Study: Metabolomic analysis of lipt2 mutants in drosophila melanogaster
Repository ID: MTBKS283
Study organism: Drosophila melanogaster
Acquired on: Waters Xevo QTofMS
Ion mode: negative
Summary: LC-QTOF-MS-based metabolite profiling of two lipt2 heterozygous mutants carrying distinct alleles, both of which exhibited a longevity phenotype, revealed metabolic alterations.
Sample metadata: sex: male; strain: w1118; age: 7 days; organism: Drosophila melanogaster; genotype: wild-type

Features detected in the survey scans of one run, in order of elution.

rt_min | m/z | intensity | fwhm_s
16.32 | 466.368 | 2.0e0 | 5
16.33 | 98.938 | 1.4e1 | 9
16.33 | 729.571 | 1.4e1 | 5
16.33 | 105.021 | 7.1e0 | 15
16.33 | 144.063 | 3.0e0 | 6
16.33 | 116.926 | 2.0e0 | 4
16.34 | 114.059 | 5.1e0 | 6
16.35 | 177.094 | 3.0e0 | 4
16.35 | 356.246 | 3.0e0 | 6
16.37 | 726.577 | 5.1e0 | 5
16.37 | 548.936 | 2.0e0 | 6
16.38 | 323.222 | 1.2e1 | 5
16.38 | 121.032 | 9.1e0 | 4
16.38 | 455.103 | 2.0e0 | 4
16.39 | 113.986 | 1.2e1 | 15
16.39 | 84.992 | 8.1e0 | 5
16.40 | 282.254 | 9.3e0 | 7
16.40 | 479.370 | 9.1e0 | 12
16.40 | 672.896 | 3.0e0 | 6
16.41 | 60.015 | 8.0e0 | 4
16.42 | 370.958 | 1.2e1 | 12
16.42 | 588.910 | 5.1e0 | 8
16.42 | 466.356 | 4.1e0 | 8
16.42 | 700.487 | 4.1e0 | 7
16.42 | 560.931 | 3.0e0 | 6
16.42 | 73.030 | 3.0e0 | 6
16.44 | 126.940 | 8.1e0 | 9
16.44 | 61.987 | 3.0e0 | 8
16.44 | 507.338 | 3.0e0 | 6
16.44 | 103.045 | 3.0e0 | 6
16.46 | 344.981 | 1.1e1 | 7
16.46 | 329.269 | 9.1e0 | 5
16.47 | 653.535 | 8.1e0 | 8
16.51 | 91.001 | 1.4e1 | 9
16.51 | 121.029 | 6.1e0 | 6
16.51 | 142.417 | 6.1e0 | 6
16.52 | 227.206 | 8.1e0 | 12
16.52 | 143.098 | 7.7e0 | 5
16.52 | 339.230 | 6.1e0 | 10
16.52 | 220.095 | 3.0e0 | 5
16.53 | 142.983 | 8.1e0 | 6
16.53 | 419.241 | 6.1e0 | 5
16.54 | 166.997 | 8.5e0 | 8
16.55 | 129.007 | 1.1e1 | 10
16.56 | 98.940 | 1.4e1 | 13
16.56 | 505.330 | 1.4e1 | 7
16.56 | 230.874 | 9.1e0 | 13
16.56 | 307.010 | 8.1e0 | 4
16.56 | 84.987 | 7.1e0 | 3
16.56 | 387.113 | 6.1e0 | 8
16.56 | 198.940 | 5.1e0 | 4
16.58 | 351.244 | 1.5e1 | 6
16.58 | 593.279 | 5.1e0 | 8
16.59 | 460.341 | 1.5e1 | 12
16.59 | 370.963 | 1.2e1 | 6
16.59 | 60.016 | 9.1e0 | 3
16.59 | 157.007 | 9.1e0 | 6
16.59 | 166.991 | 9.1e0 | 5
16.60 | 197.006 | 1.5e1 | 12
16.60 | 142.264 | 4.1e0 | 6
16.62 | 520.905 | 6.1e0 | 4
16.62 | 157.083 | 5.1e0 | 7
16.62 | 87.045 | 3.0e0 | 6
16.65 | 351.251 | 1.3e1 | 4
16.67 | 91.002 | 1.0e1 | 4
16.67 | 104.955 | 8.1e0 | 6
16.67 | 97.011 | 5.1e0 | 7
16.69 | 98.941 | 1.4e1 | 9
16.69 | 118.973 | 1.2e1 | 5
16.70 | 143.736 | 6.2e0 | 6
16.70 | 128.626 | 3.0e0 | 6
16.73 | 96.966 | 7.1e0 | 4
16.76 | 554.978 | 1.1e1 | 7
16.76 | 471.957 | 1.0e1 | 5
16.77 | 444.954 | 7.1e0 | 5
16.79 | 192.966 | 1.0e1 | 6
16.80 | 270.979 | 1.5e1 | 6
16.80 | 364.971 | 8.1e0 | 4
16.83 | 636.899 | 2.0e0 | 4
16.85 | 404.949 | 1.5e1 | 4
16.87 | 387.931 | 7.6e0 | 4
16.88 | 308.960 | 1.4e1 | 6
16.88 | 223.013 | 4.1e0 | 6
16.90 | 112.940 | 1.1e1 | 7
16.92 | 558.887 | 8.1e0 | 6
16.93 | 134.865 | 1.2e1 | 10
16.93 | 450.904 | 1.1e1 | 6
16.93 | 376.840 | 5.6e0 | 5
17.02 | 187.015 | 3.0e0 | 6
17.04 | 119.034 | 1.5e1 | 10
17.05 | 220.914 | 3.0e0 | 6
17.08 | 164.998 | 2.0e0 | 8
17.09 | 223.014 | 4.1e0 | 6
17.10 | 221.018 | 4.1e0 | 5
17.11 | 142.019 | 1.1e1 | 6
17.15 | 116.928 | 8.1e0 | 8
17.16 | 184.963 | 1.2e1 | 6
17.17 | 198.923 | 3.0e0 | 5
17.18 | 104.951 | 2.0e0 | 7
17.23 | 128.958 | 1.0e1 | 14
17.24 | 60.016 | 4.1e0 | 6
17.26 | 182.961 | 1.1e1 | 6
17.26 | 142.015 | 1.0e1 | 4
17.26 | 91.004 | 3.5e0 | 6
17.26 | 256.962 | 3.0e0 | 7
17.28 | 235.965 | 6.1e0 | 6
17.28 | 105.024 | 6.1e0 | 6
17.29 | 226.948 | 6.1e0 | 2
17.32 | 60.020 | 2.0e0 | 6
17.35 | 113.990 | 2.0e0 | 6
17.36 | 231.982 | 1.2e1 | 6
17.37 | 182.966 | 8.1e0 | 11
17.37 | 154.991 | 3.0e0 | 6
17.39 | 308.951 | 3.0e0 | 7
17.42 | 142.973 | 1.2e1 | 12
17.49 | 119.034 | 1.2e1 | 6
17.50 | 250.991 | 4.1e0 | 6
17.51 | 189.968 | 4.0e0 | 6
17.52 | 125.042 | 2.0e0 | 9
17.60 | 60.017 | 6.1e0 | 4
17.60 | 105.016 | 2.0e0 | 6
17.63 | 142.020 | 7.1e0 | 6
17.64 | 128.964 | 8.1e0 | 14
17.65 | 118.916 | 5.1e0 | 4
17.71 | 188.969 | 1.0e1 | 7
17.73 | 105.022 | 7.1e0 | 6
17.74 | 203.997 | 5.1e0 | 4
17.78 | 240.975 | 1.5e1 | 6
17.80 | 242.974 | 1.0e1 | 6
17.83 | 116.973 | 5.1e0 | 8
17.84 | 70.950 | 9.1e0 | 5
17.85 | 157.999 | 5.1e0 | 10
17.92 | 142.021 | 1.2e1 | 10
17.93 | 240.974 | 1.0e1 | 10
18.01 | 240.969 | 1.2e1 | 6
18.01 | 244.962 | 6.6e0 | 8
18.02 | 158.990 | 8.1e0 | 14
18.05 | 105.022 | 4.1e0 | 8
18.06 | 170.840 | 4.1e0 | 8
18.11 | 118.920 | 1.0e1 | 6
18.15 | 60.016 | 7.1e0 | 6
18.18 | 242.967 | 1.0e1 | 5
18.18 | 168.839 | 2.0e0 | 3
18.22 | 118.919 | 1.1e1 | 6
18.25 | 242.963 | 9.9e0 | 4
18.27 | 102.953 | 3.0e0 | 5
18.29 | 70.945 | 2.0e0 | 5
18.30 | 118.914 | 8.1e0 | 4
18.30 | 219.005 | 2.0e0 | 6
18.32 | 89.023 | 6.1e0 | 4
18.34 | 201.025 | 5.1e0 | 5
18.37 | 242.967 | 1.0e1 | 6
18.40 | 125.049 | 2.0e0 | 6
18.41 | 142.021 | 1.0e1 | 14
18.43 | 188.973 | 1.0e1 | 13
18.44 | 299.002 | 6.1e0 | 5
18.46 | 121.033 | 2.0e0 | 6
18.51 | 142.977 | 1.5e1 | 17
18.51 | 158.986 | 4.1e0 | 4
18.55 | 60.015 | 6.0e0 | 8
18.58 | 105.021 | 4.1e0 | 5
18.62 | 142.973 | 1.4e1 | 8
18.63 | 240.967 | 1.3e1 | 9
18.65 | 218.005 | 7.2e0 | 10
18.65 | 284.995 | 3.0e0 | 6
18.67 | 125.048 | 2.0e0 | 4
18.68 | 158.994 | 4.1e0 | 3
18.70 | 128.962 | 5.8e0 | 8
18.81 | 244.969 | 5.6e0 | 7
18.82 | 142.025 | 8.1e0 | 2
18.82 | 105.020 | 4.7e0 | 4
18.84 | 188.971 | 1.0e1 | 5
18.86 | 60.018 | 4.1e0 | 6
18.90 | 182.964 | 5.6e0 | 4
18.90 | 158.990 | 5.1e0 | 4
18.93 | 118.920 | 1.3e1 | 5
18.96 | 96.965 | 2.0e0 | 7
19.04 | 142.022 | 1.4e1 | 7
19.07 | 116.974 | 5.1e0 | 3
19.07 | 89.022 | 5.1e0 | 8
19.08 | 142.019 | 8.1e0 | 10
19.08 | 188.977 | 7.0e0 | 4
19.08 | 143.985 | 3.0e0 | 5
19.10 | 240.967 | 1.1e1 | 8
19.10 | 102.959 | 2.0e0 | 6
19.14 | 91.002 | 3.0e0 | 10
19.15 | 182.961 | 4.1e0 | 10
19.17 | 70.947 | 4.1e0 | 6
19.18 | 118.923 | 1.5e1 | 10
19.19 | 188.972 | 8.1e0 | 8
19.21 | 61.019 | 4.1e0 | 3
19.21 | 125.047 | 3.0e0 | 5
19.22 | 157.997 | 3.0e0 | 8
19.26 | 102.953 | 3.0e0 | 4
19.32 | 116.977 | 4.1e0 | 4
19.38 | 244.970 | 7.1e0 | 6
19.38 | 60.018 | 7.1e0 | 11
19.44 | 188.971 | 1.2e1 | 8
19.44 | 158.996 | 5.8e0 | 9
19.45 | 143.020 | 4.1e0 | 7
